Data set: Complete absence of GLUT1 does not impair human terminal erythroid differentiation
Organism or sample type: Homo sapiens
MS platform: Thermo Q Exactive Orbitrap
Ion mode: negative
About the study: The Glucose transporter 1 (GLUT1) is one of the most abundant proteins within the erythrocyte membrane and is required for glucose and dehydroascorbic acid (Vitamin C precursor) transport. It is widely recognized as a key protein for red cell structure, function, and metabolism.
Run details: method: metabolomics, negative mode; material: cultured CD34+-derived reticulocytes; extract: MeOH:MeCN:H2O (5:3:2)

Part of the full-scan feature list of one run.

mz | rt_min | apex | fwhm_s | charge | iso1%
118.0283 | 3.22 | 7.1e3 | 4 | - | -
499.0896 | 3.22 | 6.9e3 | 4 | - | -
822.6493 | 3.22 | 6.6e3 | 2 | - | -
135.0491 | 3.22 | 6.2e3 | 3 | - | -
720.1497 | 3.22 | 5.9e3 | 4 | - | -
641.5720 | 3.23 | 4.0e4 | 32 | - | -
706.5714 | 3.23 | 1.6e4 | 18 | - | -
683.4471 | 3.23 | 1.5e4 | 10 | - | -
718.4857 | 3.23 | 1.1e4 | 4 | - | -
673.4816 | 3.23 | 8.4e3 | 7 | - | -
273.1341 | 3.23 | 8.0e3 | 17 | - | -
852.4851 | 3.23 | 7.7e3 | 8 | - | -
130.0494 | 3.23 | 6.4e3 | 6 | - | -
325.3108 | 3.23 | 1.0e4 | 3 | - | -
110.8975 | 3.23 | 9.9e3 | 10 | - | -
156.0653 | 3.23 | 8.8e3 | 26 | - | -
197.0133 | 3.23 | 8.7e3 | 5 | - | -
158.1255 | 3.23 | 8.4e3 | 7 | - | -
255.0874 | 3.23 | 5.5e3 | 2 | - | -
79.9558 | 3.24 | 6.8e3 | 5 | - | -
163.9108 | 3.24 | 6.3e3 | 4 | - | -
126.0182 | 3.24 | 5.8e3 | 2 | - | -
740.2173 | 3.24 | 5.4e3 | 3 | - | -
271.2275 | 3.25 | 1.2e4 | 23 | - | -
257.1390 | 3.25 | 6.0e3 | 7 | - | -
121.9425 | 3.25 | 5.7e3 | 6 | - | -
112.0024 | 3.25 | 5.2e3 | 7 | - | -
536.3802 | 3.25 | 5.1e4 | 46 | - | -
340.2028 | 3.25 | 1.5e4 | 40 | - | -
101.9321 | 3.25 | 1.0e4 | 39 | - | -
127.0386 | 3.25 | 9.6e3 | 12 | - | -
707.5731 | 3.25 | 8.8e3 | 8 | - | -
819.5504 | 3.25 | 7.6e3 | 10 | - | -
97.0642 | 3.25 | 7.3e3 | 11 | - | -
669.2984 | 3.25 | 7.1e3 | 2 | - | -
84.0267 | 3.25 | 6.0e3 | 5 | - | -
68.0125 | 3.25 | 4.3e3 | 3 | - | -
199.1330 | 3.26 | 7.4e3 | 7 | - | -
570.4653 | 3.26 | 6.1e3 | 3 | - | -
243.1232 | 3.26 | 5.8e3 | 10 | - | -
163.0420 | 3.26 | 5.5e3 | 2 | - | -
746.5610 | 3.26 | 5.2e3 | 5 | - | -
122.0233 | 3.27 | 8.4e3 | 15 | - | -
764.5543 | 3.27 | 7.8e3 | 10 | - | -
239.0663 | 3.27 | 5.1e3 | 5 | - | -
507.1206 | 3.27 | 4.9e3 | 5 | - | -
790.5940 | 3.27 | 6.2e3 | 4 | - | -
100.9659 | 3.28 | 2.7e4 | 29 | - | -
763.5107 | 3.28 | 2.4e4 | 15 | - | -
316.7786 | 3.28 | 1.5e4 | 23 | - | -
145.0856 | 3.28 | 9.9e3 | 14 | - | -
768.5559 | 3.28 | 9.8e3 | 5 | - | -
770.5692 | 3.28 | 8.3e3 | 13 | - | -
229.1076 | 3.28 | 8.2e3 | 7 | - | -
570.3676 | 3.28 | 7.3e3 | 16 | - | -
366.1656 | 3.28 | 7.2e3 | 7 | - | -
862.4326 | 3.28 | 7.0e3 | 12 | - | -
234.8194 | 3.28 | 6.7e3 | 2 | - | -
179.9878 | 3.28 | 6.3e3 | 3 | - | -
162.9322 | 3.28 | 5.6e3 | 4 | - | -
255.1960 | 3.28 | 5.4e3 | 3 | - | -
368.2646 | 3.28 | 4.3e4 | 45 | - | -
199.8500 | 3.28 | 1.3e4 | 12 | - | -
643.5757 | 3.28 | 9.5e3 | 7 | - | -
583.3806 | 3.28 | 9.4e3 | 14 | - | -
299.1490 | 3.28 | 6.6e3 | 3 | - | -
103.0385 | 3.28 | 6.0e3 | 3 | - | -
175.0420 | 3.28 | 5.8e3 | 11 | - | -
102.9552 | 3.29 | 9.4e3 | 14 | - | -
647.3054 | 3.29 | 6.6e3 | 7 | - | -
135.0490 | 3.29 | 6.1e3 | 9 | - | -
703.5974 | 3.30 | 2.3e4 | 29 | - | -
421.1478 | 3.30 | 1.0e4 | 16 | - | -
366.2204 | 3.30 | 1.0e4 | 24 | - | -
802.5601 | 3.30 | 9.5e3 | 25 | - | -
240.0812 | 3.30 | 8.5e3 | 4 | - | -
159.1013 | 3.30 | 8.4e3 | 7 | - | -
780.5644 | 3.30 | 7.9e3 | 8 | - | -
79.9558 | 3.30 | 7.3e3 | 2 | - | -
99.0072 | 3.30 | 7.1e3 | 14 | - | -
655.4562 | 3.30 | 7.1e3 | 11 | - | -
152.0340 | 3.30 | 6.9e3 | 3 | - | -
535.3496 | 3.30 | 6.4e3 | 2 | - | -
399.2508 | 3.30 | 6.4e3 | 9 | - | -
271.1185 | 3.30 | 6.2e3 | 5 | - | -
112.0136 | 3.30 | 5.7e3 | 7 | - | -
673.4827 | 3.30 | 5.1e3 | 2 | - | -
705.5709 | 3.31 | 4.9e4 | 29 | - | -
162.9124 | 3.31 | 2.1e4 | 16 | - | -
537.3820 | 3.31 | 2.0e4 | 17 | - | -
130.9427 | 3.31 | 1.7e4 | 30 | - | -
722.9717 | 3.31 | 1.6e4 | 10 | - | -
487.2678 | 3.31 | 1.4e4 | 25 | - | -
201.9051 | 3.31 | 1.4e4 | 13 | - | -
146.9646 | 3.31 | 1.3e4 | 22 | - | -
116.9621 | 3.31 | 1.2e4 | 5 | - | -
238.9122 | 3.31 | 9.2e3 | 6 | - | -
738.5414 | 3.31 | 9.1e3 | 9 | - | -
138.8945 | 3.31 | 8.7e3 | 5 | - | -
135.9436 | 3.31 | 8.5e3 | 10 | - | -
611.3285 | 3.31 | 8.3e3 | 8 | - | -
218.8571 | 3.31 | 8.0e3 | 14 | - | -
98.9703 | 3.31 | 8.0e3 | 11 | - | -
844.4785 | 3.31 | 7.9e3 | 15 | - | -
255.0873 | 3.31 | 7.6e3 | 7 | - | -
144.0441 | 3.31 | 7.1e3 | 5 | - | -
418.3432 | 3.31 | 6.7e3 | 5 | - | -
215.8586 | 3.31 | 6.0e3 | 10 | - | -
163.0421 | 3.31 | 6.0e3 | 3 | - | -
655.5066 | 3.32 | 7.2e3 | 3 | - | -
116.9000 | 3.32 | 6.7e3 | 5 | - | -
581.8727 | 3.32 | 6.5e3 | 2 | - | -
158.1255 | 3.32 | 6.3e3 | 7 | - | -
525.3096 | 3.32 | 6.0e3 | 4 | - | -
369.3006 | 3.32 | 2.0e4 | 3 | - | -
745.1373 | 3.32 | 1.1e4 | 16 | - | -
718.4862 | 3.32 | 8.5e3 | 3 | - | -
764.5151 | 3.32 | 8.2e3 | 8 | - | -
704.4708 | 3.32 | 7.8e3 | 5 | - | -
593.3921 | 3.32 | 5.6e3 | 5 | - | -
547.4213 | 3.32 | 5.3e3 | 6 | - | -
513.3633 | 3.33 | 1.3e4 | 4 | - | -
598.3691 | 3.34 | 5.5e3 | 3 | - | -
73.0278 | 3.34 | 8.1e3 | 7 | - | -
141.9224 | 3.34 | 7.8e3 | 15 | - | -
116.9538 | 3.34 | 6.4e3 | 8 | - | -
791.5559 | 3.34 | 6.2e3 | 7 | - | -
125.0592 | 3.34 | 5.8e3 | 3 | - | -
84.0268 | 3.34 | 5.1e3 | 5 | - | -
221.0810 | 3.34 | 4.9e3 | 6 | - | -
133.9903 | 3.35 | 9.8e3 | 16 | - | -
139.9975 | 3.35 | 6.3e3 | 6 | - | -
130.0494 | 3.36 | 5.7e3 | 3 | - | -
508.3403 | 3.36 | 1.2e4 | 24 | - | -
786.5285 | 3.36 | 7.4e3 | 4 | - | -
686.9695 | 3.37 | 2.0e4 | 8 | - | -
821.6459 | 3.37 | 1.2e4 | 13 | - | -
475.3822 | 3.37 | 1.1e4 | 8 | - | -
343.2668 | 3.37 | 9.2e3 | 5 | - | -
615.3595 | 3.37 | 6.9e3 | 4 | - | -
581.3711 | 3.37 | 6.9e3 | 6 | - | -
179.9878 | 3.37 | 6.9e3 | 5 | - | -
850.6001 | 3.37 | 6.4e3 | 7 | - | -
904.5362 | 3.37 | 4.8e3 | 5 | - | -
823.5769 | 3.38 | 1.0e4 | 5 | - | -
704.5972 | 3.38 | 7.5e3 | 25 | - | -
535.3511 | 3.38 | 4.7e3 | 3 | - | -
164.0341 | 3.38 | 7.1e3 | 2 | - | -
111.0072 | 3.38 | 5.5e3 | 4 | - | -
258.8639 | 3.38 | 5.0e3 | 4 | - | -
100.9242 | 3.39 | 2.4e4 | 38 | - | -
113.9246 | 3.39 | 1.2e4 | 29 | - | -
256.8458 | 3.39 | 1.2e4 | 2 | - | -
116.9610 | 3.39 | 1.2e4 | 20 | - | -
150.9875 | 3.39 | 7.6e3 | 10 | - | -
239.0664 | 3.39 | 5.4e3 | 3 | - | -
778.5735 | 3.40 | 8.5e3 | 5 | - | -
755.5253 | 3.40 | 7.2e3 | 2 | - | -
848.5888 | 3.40 | 7.0e3 | 2 | - | -
852.4861 | 3.40 | 6.6e3 | 3 | - | -
145.0492 | 3.40 | 5.1e3 | 2 | - | -
802.5596 | 3.40 | 7.8e3 | 3 | - | -
149.9931 | 3.41 | 7.6e3 | 14 | - | -
463.3424 | 3.41 | 7.3e3 | 3 | - | -
199.0060 | 3.42 | 1.2e4 | 15 | - | -
126.9344 | 3.42 | 1.1e4 | 39 | - | -
279.1630 | 3.42 | 8.2e3 | 17 | - | -
213.1852 | 3.42 | 7.7e3 | 9 | - | -
128.9313 | 3.42 | 6.3e3 | 5 | - | -
126.0182 | 3.42 | 5.3e3 | 4 | - | -
847.5803 | 3.43 | 9.3e3 | 5 | - | -
144.0440 | 3.43 | 7.5e3 | 6 | - | -
423.0735 | 3.43 | 7.0e3 | 5 | - | -
202.9694 | 3.43 | 6.7e3 | 6 | - | -
297.1525 | 3.43 | 5.0e4 | 49 | 1 | 24
822.5738 | 3.43 | 2.9e4 | 7 | - | -
513.3567 | 3.43 | 1.9e4 | 25 | - | -
713.4873 | 3.43 | 1.9e4 | 1 | - | -
809.5161 | 3.43 | 1.4e4 | 3 | - | -
529.1379 | 3.43 | 1.3e4 | 7 | - | -
578.3457 | 3.43 | 1.3e4 | 9 | - | -
654.4607 | 3.43 | 1.1e4 | 9 | - | -
160.9101 | 3.43 | 1.1e4 | 25 | - | -
718.4860 | 3.43 | 1.1e4 | 3 | - | -
231.0868 | 3.43 | 1.0e4 | 10 | - | -
682.5487 | 3.43 | 9.1e3 | 10 | - | -
833.6088 | 3.43 | 8.8e3 | 5 | - | -
822.6490 | 3.43 | 8.7e3 | 7 | - | -
828.5733 | 3.43 | 8.5e3 | 3 | - | -
327.1800 | 3.43 | 8.3e3 | 22 | - | -
727.5473 | 3.43 | 7.7e3 | 8 | - | -
573.3097 | 3.43 | 7.1e3 | 4 | - | -
678.4541 | 3.43 | 7.0e3 | 3 | - | -
234.8193 | 3.43 | 6.6e3 | 4 | - | -
162.9318 | 3.43 | 5.5e3 | 9 | - | -
757.6561 | 3.44 | 3.8e4 | 4 | 1 | 73
589.4677 | 3.44 | 2.9e4 | 4 | - | -
925.8434 | 3.44 | 2.3e4 | 3 | 1 | 62
150.8881 | 3.45 | 1.0e4 | 7 | - | -
687.4727 | 3.45 | 8.8e3 | 8 | - | -
